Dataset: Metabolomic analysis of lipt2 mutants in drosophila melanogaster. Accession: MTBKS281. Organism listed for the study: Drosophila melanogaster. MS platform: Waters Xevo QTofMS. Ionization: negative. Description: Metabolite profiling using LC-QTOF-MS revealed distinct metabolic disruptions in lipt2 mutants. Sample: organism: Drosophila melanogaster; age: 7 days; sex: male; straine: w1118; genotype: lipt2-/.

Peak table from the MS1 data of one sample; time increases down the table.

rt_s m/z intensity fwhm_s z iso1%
1095 412.957 3.1e0 5 - -
1096 238.995 1.3e1 4 - -
1096 223.015 9.1e0 4 - -
1096 196.869 7.0e0 6 - -
1096 92.929 5.1e0 11 - -
1097 232.976 9.1e0 8 - -
1098 119.035 1.0e1 3 - -
1098 242.969 1.7e1 5 - -
1098 207.010 8.1e0 6 - -
1098 190.859 3.0e0 6 - -
1100 116.970 2.2e1 5 - -
1100 221.023 1.6e1 6 - -
1100 158.993 1.5e1 9 - -
1100 112.988 1.2e1 3 - -
1100 223.028 9.1e0 6 - -
1100 92.926 6.8e0 6 - -
1100 676.815 3.0e0 4 - -
1101 158.989 2.4e1 15 - -
1101 192.958 1.3e1 8 - -
1101 179.016 1.1e1 4 - -
1102 224.976 7.1e0 6 - -
1102 228.960 5.1e0 6 - -
1102 291.990 1.5e1 10 - -
1102 108.899 1.3e1 13 - -
1102 104.950 4.1e0 6 - -
1103 202.987 1.7e1 5 - -
1103 118.930 1.1e1 6 - -
1103 209.009 3.0e0 7 - -
1104 194.874 1.2e1 8 - -
1104 244.963 1.1e1 7 - -
1104 220.928 9.1e0 6 - -
1104 225.936 5.1e0 8 - -
1105 240.970 2.4e1 5 - -
1105 142.020 1.3e1 6 - -
1105 160.913 4.1e0 7 - -
1105 216.919 1.5e1 5 - -
1106 238.994 8.2e0 4 - -
1106 120.930 7.6e0 6 - -
1106 114.937 6.1e0 4 - -
1106 144.977 5.4e0 5 - -
1107 338.934 8.9e0 3 - -
1107 116.973 2.3e1 7 - -
1107 182.967 8.0e0 6 - -
1108 249.977 2.4e1 13 - -
1108 165.006 3.0e0 6 - -
1109 184.970 6.1e0 8 - -
1109 72.948 3.0e0 6 - -
1112 314.900 4.1e0 3 - -
1112 219.861 3.0e0 5 - -
1112 231.975 1.5e1 7 - -
1112 220.918 1.1e1 8 - -
1112 314.984 5.1e0 8 - -
1112 60.021 4.1e0 6 - -
1113 242.969 1.3e1 10 - -
1113 174.828 4.1e0 3 - -
1114 291.994 1.5e1 8 - -
1114 142.017 1.0e1 13 - -
1114 168.840 7.1e0 6 - -
1114 240.968 2.7e1 19 - -
1114 144.974 9.1e0 5 - -
1114 182.075 5.1e0 8 - -
1115 232.977 4.1e0 5 - -
1116 216.926 1.6e1 7 - -
1116 184.961 6.1e0 5 - -
1117 244.963 7.1e0 3 - -
1118 240.964 2.7e1 6 - -
1118 172.836 6.7e0 10 - -
1118 254.962 6.1e0 6 - -
1118 188.971 5.1e0 6 - -
1119 144.971 7.1e0 10 - -
1119 70.949 5.1e0 9 - -
1119 274.965 4.1e0 6 - -
1119 118.932 1.6e1 27 - -
1119 89.024 5.1e0 7 - -
1121 132.875 4.1e0 4 - -
1122 112.984 1.4e1 6 - -
1122 172.828 1.2e1 9 - -
1122 225.932 5.5e0 6 - -
1122 186.887 3.0e0 6 - -
1123 117.929 1.5e1 23 - -
1123 244.965 9.1e0 8 - -
1123 201.021 4.1e0 5 - -
1123 92.930 1.5e1 7 - -
1123 202.993 1.3e1 6 - -
1123 238.996 8.1e0 11 - -
1123 120.929 8.1e0 13 - -
1123 232.979 6.1e0 5 - -
1124 194.959 5.1e0 4 - -
1125 221.024 6.1e0 6 - -
1125 207.936 5.1e0 6 - -
1126 223.016 8.1e0 6 - -
1126 178.937 6.1e0 4 - -
1126 102.957 7.1e0 6 - -
1126 420.937 6.1e0 5 - -
1127 267.949 4.1e0 4 - -
1127 121.033 3.0e0 4 - -
1128 118.931 1.8e1 3 - -
1128 128.959 1.3e1 13 - -
1128 241.089 3.0e0 6 - -
1128 410.889 3.0e0 5 - -
1128 154.999 3.0e0 6 - -
1128 282.787 2.0e0 5 - -
1129 216.925 1.7e1 13 - -
1130 134.945 2.0e1 32 - -
1130 157.991 7.1e0 6 - -
1130 236.972 4.1e0 6 - -
1130 168.839 2.0e1 6 - -
1130 200.095 6.1e0 6 - -
1131 249.979 1.3e1 8 - -
1131 231.969 7.1e0 8 - -
1131 154.896 4.1e0 3 - -
1132 217.048 1.5e1 5 - -
1132 191.860 2.0e0 8 - -
1133 184.097 4.1e0 4 - -
1133 160.836 5.1e0 6 - -
1133 224.976 4.1e0 5 - -
1133 179.846 4.1e0 7 - -
1134 299.006 7.1e0 6 - -
1134 205.877 3.0e0 7 - -
1135 192.956 1.5e1 8 - -
1135 117.929 1.4e1 7 - -
1135 198.978 3.0e0 5 - -
1135 142.017 7.6e0 16 - -
1135 190.864 7.1e0 3 - -
1137 118.930 1.6e1 11 - -
1137 192.879 8.1e0 5 - -
1137 112.899 1.2e1 6 - -
1137 184.832 8.1e0 15 - -
1137 96.921 6.9e0 6 - -
1137 256.760 3.0e0 6 - -
1138 181.069 2.0e1 11 - -
1138 196.874 6.8e0 9 - -
1138 179.840 3.0e0 8 - -
1139 102.959 1.1e1 9 - -
1139 293.899 3.0e0 6 - -
1139 178.931 3.0e0 8 - -
1140 117.925 1.2e1 5 - -
1140 332.706 5.1e0 8 - -
1142 192.885 1.0e1 9 - -
1142 143.987 2.0e0 6 - -
1142 217.000 3.0e1 5 - -
1143 172.833 2.6e1 6 - -
1143 194.874 1.5e1 15 - -
1144 217.049 2.1e1 10 - -
1144 243.903 6.1e0 6 - -
1144 187.886 4.1e0 6 - -
1144 163.838 4.1e0 10 - -
1144 197.813 1.6e1 7 - -
1144 221.852 1.3e1 24 - -
1144 158.993 9.6e0 7 - -
1144 201.956 3.0e0 4 - -
1145 162.836 1.0e1 6 - -
1146 219.042 8.1e0 3 - -
1146 112.983 6.8e0 3 - -
1147 243.893 5.1e0 6 - -
1148 219.851 1.2e1 10 - -
1148 300.745 7.1e0 6 - -
1148 114.934 6.9e0 15 - -
1148 333.982 6.1e0 5 - -
1148 179.017 6.1e0 6 - -
1149 112.897 1.4e1 10 - -
1149 160.841 1.0e1 8 - -
1149 119.034 9.1e0 11 - -
1149 331.982 5.1e0 5 - -
1149 96.925 4.1e0 9 - -
1150 202.986 9.1e0 8 - -
1150 550.598 3.0e0 4 - -
1151 161.839 7.1e0 12 - -
1151 157.996 9.1e0 4 - -
1151 190.860 6.1e0 9 - -
1151 231.974 6.1e0 4 - -
1151 379.078 3.0e0 6 - -
1151 466.582 3.0e0 7 - -
1152 197.806 1.6e1 6 - -
1152 134.939 1.2e1 5 - -
1152 195.814 1.1e1 7 - -
1153 192.960 2.2e1 11 - -
1153 117.929 1.6e1 6 - -
1153 217.004 1.5e1 6 - -
1153 112.985 4.1e0 7 - -
1154 200.099 2.4e1 6 - -
1154 174.833 1.1e1 10 - -
1154 220.918 5.1e0 7 - -
1154 351.956 4.1e0 6 - -
1154 94.927 2.6e1 27 - -
1154 161.849 1.0e1 4 - -
1154 244.789 7.1e0 5 - -
1155 157.990 6.1e0 5 - -
1155 164.834 5.4e0 12 - -
1156 182.835 9.1e0 8 - -
1156 464.583 4.1e0 7 - -
1156 184.828 1.1e1 4 - -
1156 207.007 2.0e0 7 - -
1157 179.839 6.1e0 5 - -
1158 168.841 1.9e1 8 - -
1158 240.975 7.1e0 4 - -
1158 189.952 4.1e0 10 - -
1158 377.079 3.0e0 7 - -
1158 168.912 1.2e1 13 - -
1158 242.789 9.4e0 5 - -
1158 144.876 6.1e0 7 - -
1158 231.978 6.1e0 6 - -
1159 194.877 1.2e1 13 - -
1159 199.805 9.1e0 8 - -
1159 74.940 9.1e0 13 - -
1160 117.924 1.1e1 6 - -
1161 217.046 2.9e1 12 - -
1161 195.810 1.2e1 8 - -
1161 102.958 9.1e0 6 - -
1161 160.840 9.1e0 7 - -
1161 242.793 7.5e0 4 - -
1161 335.990 4.1e0 3 - -
1161 142.972 2.7e1 16 - -
1161 200.095 2.5e1 5 - -
1161 181.074 1.5e1 5 - -
1161 146.874 1.0e1 7 - -
1161 128.957 6.1e0 10 - -
1162 118.934 1.4e1 4 - -
1162 174.832 1.0e1 5 - -
1163 219.855 2.0e1 13 - -
1163 186.825 5.1e0 11 - -
1163 114.058 4.0e0 3 - -
1163 119.038 1.1e1 6 - -
1163 96.922 6.1e0 12 - -
1163 235.967 3.0e0 5 - -
1164 132.945 2.7e1 11 - -
1165 202.985 8.9e0 5 - -
1165 168.837 2.6e1 18 - -
1165 162.843 1.0e1 8 - -
1166 118.968 1.7e1 12 - -
1166 112.900 1.4e1 6 - -
1166 195.805 1.0e1 6 - -
1166 291.989 7.1e0 9 - -
1166 142.021 6.1e0 11 - -
1167 172.830 2.3e1 6 - -
1167 219.046 9.1e0 9 - -
1167 114.051 4.1e0 8 - -
1168 217.000 2.2e1 11 - -
1168 202.091 1.1e1 4 - -
1168 104.957 3.0e0 5 - -
1170 184.832 1.0e1 6 - -
1170 144.978 6.1e0 15 - -
1170 342.762 3.0e0 8 - -
1170 164.999 2.0e0 6 - -
1170 216.930 7.9e0 9 - -
1171 217.044 2.4e1 5 - -
1171 94.925 2.1e1 8 - -
1171 112.984 7.1e0 12 - -
1171 207.932 5.8e0 6 - -
1172 159.844 6.1e0 8 - -
1172 185.875 3.0e0 4 - -
1174 160.841 5.8e0 5 - -
1174 74.941 5.1e0 12 - -
1174 179.835 3.0e0 5 - -
1174 155.000 2.0e0 10 - -
1175 192.953 1.9e1 6 - -
1175 182.842 7.6e0 8 - -
1175 189.959 7.1e0 6 - -
1175 195.810 6.1e0 4 - -
1175 220.923 5.1e0 10 - -
1175 199.810 3.0e0 3 - -
1175 117.985 3.0e0 7 - -
1175 114.058 2.0e0 11 - -
1177 118.930 1.6e1 30 - -
1177 227.075 3.0e0 4 - -
1177 235.963 7.1e0 3 - -
1178 146.865 4.1e0 9 - -
1178 104.957 3.0e0 6 - -
1178 163.838 3.0e0 6 - -
1178 223.022 3.0e0 5 - -
1179 192.959 2.3e1 13 - -
1179 112.986 1.3e1 2 - -
1179 172.834 1.1e1 3 - -
1179 231.983 5.1e0 6 - -
1180 157.996 1.0e1 7 - -
1180 119.034 9.9e0 15 - -
1180 125.879 3.0e0 4 - -
1182 168.913 1.0e1 8 - -
1182 291.987 1.0e1 9 - -
1182 242.796 7.1e0 6 - -
1182 196.878 7.1e0 9 - -
1182 144.972 7.1e0 4 - -
1182 254.968 6.1e0 7 - -
1183 134.942 1.5e1 20 - -
1183 338.926 4.1e0 5 - -
1184 120.929 5.1e0 11 - -
1184 125.040 6.0e0 5 - -
1185 202.985 1.7e1 4 - -
1185 74.940 3.0e0 9 - -
1186 128.956 8.1e0 4 - -
1186 302.747 3.0e0 6 - -
1186 216.926 1.0e1 6 - -
1186 306.852 6.1e0 4 - -
1186 111.025 4.1e0 4 - -
1187 158.993 1.3e1 4 - -
1188 168.834 7.1e0 11 - -
1188 233.967 3.0e0 8 - -
1189 118.968 1.1e1 6 - -
1189 128.960 1.0e1 5 - -
1190 72.943 1.3e1 3 - -
1190 192.886 7.9e0 8 - -
1190 170.907 3.0e0 4 - -
1191 291.988 9.1e0 6 - -
1191 104.952 4.1e0 6 - -
1191 158.989 1.3e1 7 - -
1191 112.896 9.1e0 6 - -
1191 410.897 5.1e0 8 - -
1192 142.018 1.1e1 8 - -
1192 202.091 8.1e0 8 - -
1193 94.929 1.8e1 8 - -
1193 170.834 1.3e1 6 - -
1193 314.732 2.0e0 6 - -
1193 134.941 1.9e1 5 - -
1193 72.946 5.1e0 4 - -
1194 240.972 1.6e1 8 - -
1194 231.979 9.1e0 4 - -
1194 218.916 8.1e0 4 - -
1194 224.979 5.1e0 5 - -
1195 168.842 8.1e0 8 - -
1195 158.001 6.1e0 6 - -
